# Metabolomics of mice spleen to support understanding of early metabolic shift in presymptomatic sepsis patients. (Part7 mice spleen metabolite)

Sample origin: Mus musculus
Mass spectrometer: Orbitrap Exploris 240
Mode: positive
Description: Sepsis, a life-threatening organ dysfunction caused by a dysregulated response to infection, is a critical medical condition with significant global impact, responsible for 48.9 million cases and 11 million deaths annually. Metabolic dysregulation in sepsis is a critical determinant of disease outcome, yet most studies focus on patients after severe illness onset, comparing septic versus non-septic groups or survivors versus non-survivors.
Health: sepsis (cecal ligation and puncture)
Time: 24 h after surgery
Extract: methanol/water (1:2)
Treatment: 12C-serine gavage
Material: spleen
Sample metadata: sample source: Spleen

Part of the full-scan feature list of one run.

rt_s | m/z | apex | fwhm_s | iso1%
421 | 874.970 | 7.1e5 | 3 | 96
421 | 227.212 | 5.2e5 | 3 | -
421 | 801.385 | 4.9e5 | 3 | 91
421 | 783.470 | 4.8e5 | 3 | 90
421 | 299.110 | 4.5e5 | 3 | -
421 | 530.830 | 4.4e5 | 3 | -
421 | 241.105 | 4.3e5 | 3 | -
421 | 691.614 | 4.2e5 | 5 | -
421 | 277.128 | 3.8e5 | 3 | -
421 | 340.163 | 3.7e5 | 3 | -
421 | 727.754 | 3.5e5 | 3 | 156
421 | 81.930 | 3.5e5 | 2 | -
421 | 294.215 | 3.1e5 | 3 | -
421 | 691.665 | 2.9e5 | 3 | -
422 | 462.568 | 1.3e6 | 4 | 94
422 | 747.856 | 1.3e6 | 3 | 88
422 | 659.551 | 9.1e5 | 3 | -
422 | 691.864 | 8.6e5 | 3 | 43
422 | 692.115 | 7.4e5 | 3 | -
422 | 659.752 | 7.0e5 | 3 | -
422 | 747.421 | 4.3e5 | 2 | -
422 | 346.234 | 4.1e5 | 3 | -
422 | 316.223 | 3.9e5 | 3 | -
422 | 774.815 | 3.4e5 | 3 | 76
422 | 553.693 | 3.1e5 | 3 | -
422 | 553.893 | 3.1e5 | 3 | -
422 | 767.753 | 2.9e5 | 3 | 111
422 | 277.158 | 2.7e6 | 3 | 15
422 | 823.686 | 1.9e6 | 3 | 158
422 | 659.351 | 1.1e6 | 3 | -
422 | 445.288 | 1.1e6 | 3 | 34
422 | 529.330 | 9.4e5 | 3 | 64
422 | 763.824 | 7.2e5 | 3 | 62
422 | 81.875 | 7.1e5 | 3 | -
422 | 378.239 | 6.4e5 | 3 | -
422 | 659.151 | 5.9e5 | 3 | -
422 | 299.140 | 5.6e5 | 3 | -
422 | 819.976 | 4.2e5 | 3 | 97
422 | 659.952 | 3.6e5 | 3 | -
422 | 829.432 | 3.1e5 | 3 | -
422 | 717.394 | 3.1e5 | 3 | -
422 | 717.142 | 3.0e5 | 3 | 64
423 | 479.229 | 9.7e5 | 3 | 27
423 | 276.126 | 6.7e5 | 3 | -
423 | 111.117 | 5.2e5 | 3 | -
423 | 69.070 | 4.0e5 | 3 | -
424 | 467.301 | 9.3e5 | 3 | 43
424 | 342.238 | 9.1e5 | 3 | -
424 | 364.233 | 5.8e5 | 3 | -
424 | 203.121 | 5.8e5 | 3 | -
424 | 730.785 | 3.6e5 | 3 | -
424 | 803.962 | 3.1e5 | 3 | -
424 | 788.158 | 1.8e6 | 3 | 39
424 | 630.929 | 7.9e5 | 3 | -
424 | 631.129 | 6.5e5 | 3 | -
424 | 630.728 | 5.0e5 | 3 | -
424 | 631.330 | 4.6e5 | 3 | -
424 | 453.344 | 4.6e5 | 3 | -
424 | 325.222 | 4.4e5 | 5 | -
424 | 720.647 | 3.6e5 | 3 | -
425 | 588.321 | 1.2e6 | 3 | 103
425 | 311.142 | 4.5e5 | 3 | -
425 | 761.443 | 3.3e5 | 3 | -
426 | 769.152 | 2.2e6 | 3 | 12
426 | 845.966 | 2.2e6 | 4 | -
426 | 769.243 | 2.1e6 | 3 | 26
426 | 846.066 | 2.0e6 | 3 | -
426 | 846.167 | 1.5e6 | 3 | 21
426 | 769.061 | 1.5e6 | 4 | -
426 | 769.334 | 1.5e6 | 4 | 55
426 | 845.866 | 1.4e6 | 3 | 60
426 | 769.425 | 1.2e6 | 4 | 59
426 | 768.970 | 1.1e6 | 3 | -
426 | 705.224 | 1.0e6 | 3 | 36
426 | 845.766 | 8.9e5 | 4 | 160
426 | 489.315 | 8.7e5 | 3 | 54
426 | 769.517 | 8.5e5 | 4 | -
426 | 770.609 | 8.5e5 | 3 | -
426 | 484.313 | 7.6e5 | 3 | -
426 | 705.140 | 7.5e5 | 3 | 23
426 | 939.851 | 7.3e5 | 4 | -
426 | 770.517 | 7.1e5 | 4 | -
426 | 705.056 | 7.0e5 | 3 | -
426 | 768.878 | 6.1e5 | 3 | -
426 | 769.608 | 5.8e5 | 3 | -
426 | 940.182 | 5.5e5 | 4 | -
426 | 847.368 | 5.1e5 | 3 | 60
426 | 706.475 | 4.7e5 | 3 | 47
426 | 939.740 | 4.6e5 | 4 | 135
426 | 706.391 | 4.6e5 | 3 | -
426 | 847.567 | 4.4e5 | 4 | 37
426 | 705.391 | 4.2e5 | 4 | -
426 | 358.270 | 4.1e5 | 4 | -
426 | 506.295 | 4.1e5 | 3 | -
426 | 818.948 | 4.0e5 | 4 | -
426 | 769.699 | 3.8e5 | 3 | -
426 | 704.973 | 3.7e5 | 5 | 181
426 | 705.473 | 3.7e5 | 3 | -
426 | 744.682 | 3.6e5 | 3 | -
426 | 818.847 | 3.5e5 | 2 | 62
